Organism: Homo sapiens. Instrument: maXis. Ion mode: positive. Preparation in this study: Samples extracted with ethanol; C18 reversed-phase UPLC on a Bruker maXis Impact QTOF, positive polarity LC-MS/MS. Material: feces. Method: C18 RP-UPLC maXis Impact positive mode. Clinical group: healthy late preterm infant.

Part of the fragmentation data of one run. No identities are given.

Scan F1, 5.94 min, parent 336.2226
dominant [> 25 %] at m/z 105.0325	149.0578	150.0628	197.0129	215.0232	276.2289	294.2424	336.2213.
intermediate [5–25 %] at m/z 93.0688	295.2442.

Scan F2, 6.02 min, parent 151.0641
dominant [> 25 %] at m/z 77.0367	95.0475	105.0337.
intermediate [5–25 %] at m/z 106.0367	149.0590.
minor [≤ 5 %] at m/z 78.0403	96.0510.

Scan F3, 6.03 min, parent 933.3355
dominant [> 25 %] at m/z 619.2216	620.2249.
intermediate [5–25 %] at m/z 469.0457	621.2240	637.2318.
minor [≤ 5 %] at m/z 622.2244	638.2356.

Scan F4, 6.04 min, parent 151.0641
dominant [> 25 %] at m/z 77.0369	95.0475	105.0335.
intermediate [5–25 %] at m/z 106.0365	149.0588.
minor [≤ 5 %] at m/z 78.0403	96.0513.

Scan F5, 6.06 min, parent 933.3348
dominant [> 25 %] at m/z 619.2209	620.2245.
intermediate [5–25 %] at m/z 469.0451	621.2233	637.2308.
minor [≤ 5 %] at m/z 622.2233	638.2339.

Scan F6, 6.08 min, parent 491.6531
dominant [> 25 %] at m/z 105.0320	149.0587	334.0953	475.1041.
intermediate [5–25 %] at m/z 215.0220	285.0634	335.0978	371.0787	389.0895	476.1068.

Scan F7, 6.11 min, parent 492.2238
dominant [> 25 %] at m/z 105.0318	149.0585	334.0951	475.1036.
intermediate [5–25 %] at m/z 215.0218	285.0632	335.0976	371.0783	389.0885	476.1062.

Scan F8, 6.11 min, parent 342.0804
dominant [> 25 %] at m/z 105.0319	149.0581	163.0742.
intermediate [5–25 %] at m/z 106.0360	150.9826	168.9948	195.0092	212.9839	238.9989	283.0258.

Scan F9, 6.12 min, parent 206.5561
dominant [> 25 %] at m/z 95.0475	105.0318	179.0009	197.0106.
intermediate [5–25 %] at m/z 77.0362	106.0368	150.9822	160.9891	198.0135.

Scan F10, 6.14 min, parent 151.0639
dominant [> 25 %] at m/z 95.0472	105.0334.
intermediate [5–25 %] at m/z 77.0365	106.0361	149.0582.
minor [≤ 5 %] at m/z 78.0398	96.0509.

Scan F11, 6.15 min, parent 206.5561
dominant [> 25 %] at m/z 95.0471	105.0315	179.0002	197.0106.
intermediate [5–25 %] at m/z 77.0349	106.0332	150.9819	160.9915	168.9936	198.0133.

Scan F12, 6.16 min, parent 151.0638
dominant [> 25 %] at m/z 95.0474	105.0335.
intermediate [5–25 %] at m/z 77.0367	106.0365	149.0583.
minor [≤ 5 %] at m/z 78.0401	96.0503.

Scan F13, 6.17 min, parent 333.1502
dominant [> 25 %] at m/z 105.0316	149.0583.
intermediate [5–25 %] at m/z 150.0617	197.0108	215.0215.
minor [≤ 5 %] at m/z 106.0348	179.0007.

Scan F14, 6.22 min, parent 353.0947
dominant [> 25 %] at m/z 233.0771.
intermediate [5–25 %] at m/z 81.0675	95.0830	105.0320	130.0493	149.0586	179.1416	234.0793	296.2604	351.2093.

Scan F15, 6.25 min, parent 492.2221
dominant [> 25 %] at m/z 105.0315	149.0580	334.0941.
intermediate [5–25 %] at m/z 215.0206	285.0613	335.0981	371.0768	389.0888	475.1029	476.1041.

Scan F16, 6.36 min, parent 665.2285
dominant [> 25 %] at m/z 337.1015	351.1175.
intermediate [5–25 %] at m/z 338.1056	352.1202.
minor [≤ 5 %] at m/z 353.1242.

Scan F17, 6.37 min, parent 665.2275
dominant [> 25 %] at m/z 337.1018	351.1171.
intermediate [5–25 %] at m/z 338.1049	352.1202.
minor [≤ 5 %] at m/z 353.1218.

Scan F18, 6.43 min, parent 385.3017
dominant [> 25 %] at m/z 70.0628	112.0737	175.1060.
intermediate [5–25 %] at m/z 105.0310	115.0859	116.0672	129.1001	147.0431	149.0587	163.0732.

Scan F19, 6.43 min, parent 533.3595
dominant [> 25 %] at m/z 149.0577	533.3593.
intermediate [5–25 %] at m/z 105.0313	150.0611	193.0835	531.3593.
minor [≤ 5 %] at m/z 113.0564	351.1415.

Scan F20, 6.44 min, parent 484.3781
dominant [> 25 %] at m/z 89.0578	105.0306	133.0840	149.0579	177.1097	334.0945	401.3017	419.3150	429.2892	447.3058.

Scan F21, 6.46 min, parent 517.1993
dominant [> 25 %] at m/z 149.0576.
intermediate [5–25 %] at m/z 105.0310	150.0614	193.0839.
minor [≤ 5 %] at m/z 113.0572	351.1406.

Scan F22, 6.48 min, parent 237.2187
dominant [> 25 %] at m/z 105.0312	163.0749.
intermediate [5–25 %] at m/z 77.0358	81.0674	83.0833	95.0824	107.0817	121.0980	135.1122	149.1313.

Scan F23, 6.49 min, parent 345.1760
dominant [> 25 %] at m/z 105.0311	163.0731	289.1146	345.1771.
intermediate [5–25 %] at m/z 106.0347	164.0750	215.0441	233.0522.
minor [≤ 5 %] at m/z 149.0572	290.1170.

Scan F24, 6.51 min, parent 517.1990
dominant [> 25 %] at m/z 149.0574.
intermediate [5–25 %] at m/z 105.0313	150.0612	193.0842	459.2427	515.3630.
minor [≤ 5 %] at m/z 233.0744	313.2662	460.2395	515.3001.

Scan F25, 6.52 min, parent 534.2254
dominant [> 25 %] at m/z 149.0580.
intermediate [5–25 %] at m/z 105.0308	150.0612	193.0824	531.3576	532.3568.
minor [≤ 5 %] at m/z 113.0575	261.1092	351.1373	415.2744.

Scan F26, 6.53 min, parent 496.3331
dominant [> 25 %] at m/z 104.1045	184.0710.
intermediate [5–25 %] at m/z 124.9974	185.0738	496.3332.
minor [≤ 5 %] at m/z 86.0934	258.1068	313.2704	478.3218.

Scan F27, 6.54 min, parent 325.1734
dominant [> 25 %] at m/z 98.9817	136.9969	138.9763	156.9876.
intermediate [5–25 %] at m/z 105.0313	110.9816.
minor [≤ 5 %] at m/z 155.0077	197.0101	213.0500	215.0190.

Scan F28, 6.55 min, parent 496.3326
dominant [> 25 %] at m/z 184.0709.
intermediate [5–25 %] at m/z 104.1045	124.9973	185.0745	313.2701	496.3326.
minor [≤ 5 %] at m/z 86.0937	258.1077	478.3231.

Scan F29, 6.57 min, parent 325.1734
dominant [> 25 %] at m/z 98.9816	105.0316	110.9809	136.9975	138.9766	156.9876.
intermediate [5–25 %] at m/z 155.0080	197.0092	213.0493	215.0217.

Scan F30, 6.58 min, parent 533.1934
dominant [> 25 %] at m/z 105.0309	163.0730	362.1232	503.1300	504.1340.
intermediate [5–25 %] at m/z 164.0762	215.0200	363.1256	399.1065	521.1396.

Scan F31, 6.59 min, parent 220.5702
dominant [> 25 %] at m/z 105.0317	178.9982	197.0095	215.0198.
intermediate [5–25 %] at m/z 77.0355	95.0460	106.0344	150.9808	160.9893	168.9919.

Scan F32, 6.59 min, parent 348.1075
dominant [> 25 %] at m/z 105.0306	106.0341	163.0733	164.0761.
intermediate [5–25 %] at m/z 107.0373	149.0570	165.0774	178.9976	197.0109	215.0190.

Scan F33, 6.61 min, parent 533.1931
dominant [> 25 %] at m/z 105.0309	163.0729	362.1230	503.1302	504.1337.
intermediate [5–25 %] at m/z 164.0760	215.0198	363.1260	399.1053	521.1399.

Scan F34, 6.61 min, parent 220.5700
dominant [> 25 %] at m/z 105.0313	150.9818	160.9896	178.9987	197.0096	215.0200.
intermediate [5–25 %] at m/z 77.0370	95.0467	168.9914	216.0209.

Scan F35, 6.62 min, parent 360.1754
dominant [> 25 %] at m/z 105.0309	163.0729.
intermediate [5–25 %] at m/z 106.0341	164.0763	197.0094	215.0202.
minor [≤ 5 %] at m/z 77.0363	95.0460	160.9878	178.9990.

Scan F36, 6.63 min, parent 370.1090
dominant [> 25 %] at m/z 105.0306	163.0734.
intermediate [5–25 %] at m/z 85.0264	106.0344	150.9816	191.0154	209.0253	253.0124	357.0352.
minor [≤ 5 %] at m/z 164.0769.

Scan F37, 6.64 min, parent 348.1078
dominant [> 25 %] at m/z 105.0314	149.0564	215.0186.
intermediate [5–25 %] at m/z 106.0345	160.9896	163.0732	164.0760	165.0820	178.9989	197.0097.

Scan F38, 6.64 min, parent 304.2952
dominant [> 25 %] at m/z 91.0516	212.2349	304.2939.
intermediate [5–25 %] at m/z 92.0552	105.0323	213.2368.
minor [≤ 5 %] at m/z 109.1030.

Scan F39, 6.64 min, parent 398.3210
dominant [> 25 %] at m/z 85.0261	398.3206.
intermediate [5–25 %] at m/z 105.0303	121.0977	144.1003	197.0116	237.2161	339.2507.
minor [≤ 5 %] at m/z 135.1150	379.3122.

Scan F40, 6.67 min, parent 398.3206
dominant [> 25 %] at m/z 85.0256	398.3204.
intermediate [5–25 %] at m/z 95.0828	105.0312	144.0993	149.0582	189.0854	197.0132	215.0189	339.2491.

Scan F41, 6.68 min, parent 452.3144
dominant [> 25 %] at m/z 105.0306	155.0677	163.1305	295.0685.
intermediate [5–25 %] at m/z 89.0570	145.1196	149.0573	157.0832	173.0785	317.1919.

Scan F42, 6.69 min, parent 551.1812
dominant [> 25 %] at m/z 149.0569.
intermediate [5–25 %] at m/z 105.0307	150.0603	193.0830.

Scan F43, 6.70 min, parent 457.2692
dominant [> 25 %] at m/z 457.2697.
intermediate [5–25 %] at m/z 454.1830.
minor [≤ 5 %] at m/z 105.0295	133.0826	149.0577	313.1582	455.1844.

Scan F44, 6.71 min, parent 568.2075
dominant [> 25 %] at m/z 149.0570.
intermediate [5–25 %] at m/z 105.0306	150.0607	193.0832	227.1725.
minor [≤ 5 %] at m/z 199.1778	233.0751	295.0697	340.2544	381.0899.

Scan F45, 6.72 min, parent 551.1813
dominant [> 25 %] at m/z 149.0569.
intermediate [5–25 %] at m/z 105.0308	150.0606	193.0830.
minor [≤ 5 %] at m/z 163.0722.

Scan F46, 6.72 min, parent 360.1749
dominant [> 25 %] at m/z 105.0307	163.0725.
intermediate [5–25 %] at m/z 106.0340	164.0758	197.0085	215.0191.
minor [≤ 5 %] at m/z 178.9987.

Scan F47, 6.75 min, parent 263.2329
dominant [> 25 %] at m/z 81.0673	91.0508	93.0668	95.0830	109.0988	119.0823	133.0983	147.1145	245.2236	263.2332.

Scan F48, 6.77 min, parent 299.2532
dominant [> 25 %] at m/z 81.0674	83.0827	95.0827	97.0983	107.0825	109.0986	119.0823	133.0980	147.1142	161.1298.

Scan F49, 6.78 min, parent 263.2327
dominant [> 25 %] at m/z 81.0671	95.0827	105.0670	107.0820	109.0974	121.0985	133.0982	161.1297	245.2214	263.2321.

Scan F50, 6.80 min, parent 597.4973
dominant [> 25 %] at m/z 97.0984	245.2224	263.2328	281.2431.
intermediate [5–25 %] at m/z 111.1137	161.1294	165.1243	179.1398	193.1555	264.2356.

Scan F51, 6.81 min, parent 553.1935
dominant [> 25 %] at m/z 149.0567	553.1940.
intermediate [5–25 %] at m/z 105.0302	163.0719	333.0888	431.1590.
minor [≤ 5 %] at m/z 106.0466	150.0610	334.0962	432.1654.

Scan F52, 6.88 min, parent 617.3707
dominant [> 25 %] at m/z 89.0559	121.0597	124.0766	133.0818	177.1072	247.1986	539.9897.
intermediate [5–25 %] at m/z 102.0641	291.2248	477.9751.

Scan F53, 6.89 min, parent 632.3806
dominant [> 25 %] at m/z 89.0558	121.0603	124.0769	133.0818	177.1073	247.1979	291.2231.
intermediate [5–25 %] at m/z 102.0638	407.1921	451.2185.

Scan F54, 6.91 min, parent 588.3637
dominant [> 25 %] at m/z 89.0573	102.0659	121.0629	133.0841	177.1108	247.2034	451.2253.
intermediate [5–25 %] at m/z 124.0784	291.2303	407.1996.

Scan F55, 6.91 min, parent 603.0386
dominant [> 25 %] at m/z 89.0575	102.0657	121.0626	124.0785	133.0841	177.1104	247.2027	365.1321.
intermediate [5–25 %] at m/z 165.0893	291.2295.

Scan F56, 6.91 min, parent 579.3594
dominant [> 25 %] at m/z 89.0573	102.0651	121.0627	133.0844	165.0884	177.1104	247.2032	291.2285	407.1994	451.2246.

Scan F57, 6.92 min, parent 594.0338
dominant [> 25 %] at m/z 89.0573	121.0625	133.0839	177.1108	247.2032	291.2281.
intermediate [5–25 %] at m/z 124.0789	144.0756	407.1987	451.2247.

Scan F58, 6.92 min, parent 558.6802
dominant [> 25 %] at m/z 89.0576	102.0661	121.0629	124.0788	133.0843	147.0783	165.0894	177.1107	247.2030	451.2249.

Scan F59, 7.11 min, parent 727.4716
dominant [> 25 %] at m/z 727.4740.
minor [≤ 5 %] at m/z 89.0605	121.0659	133.0885	144.0806	177.1162	247.2092	291.2404	724.4460	724.9509.

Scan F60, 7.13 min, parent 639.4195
dominant [> 25 %] at m/z 639.4200.
minor [≤ 5 %] at m/z 89.0609	121.0666	133.0890	177.1171	247.2127	291.2395	636.3887	636.8924	637.3992.
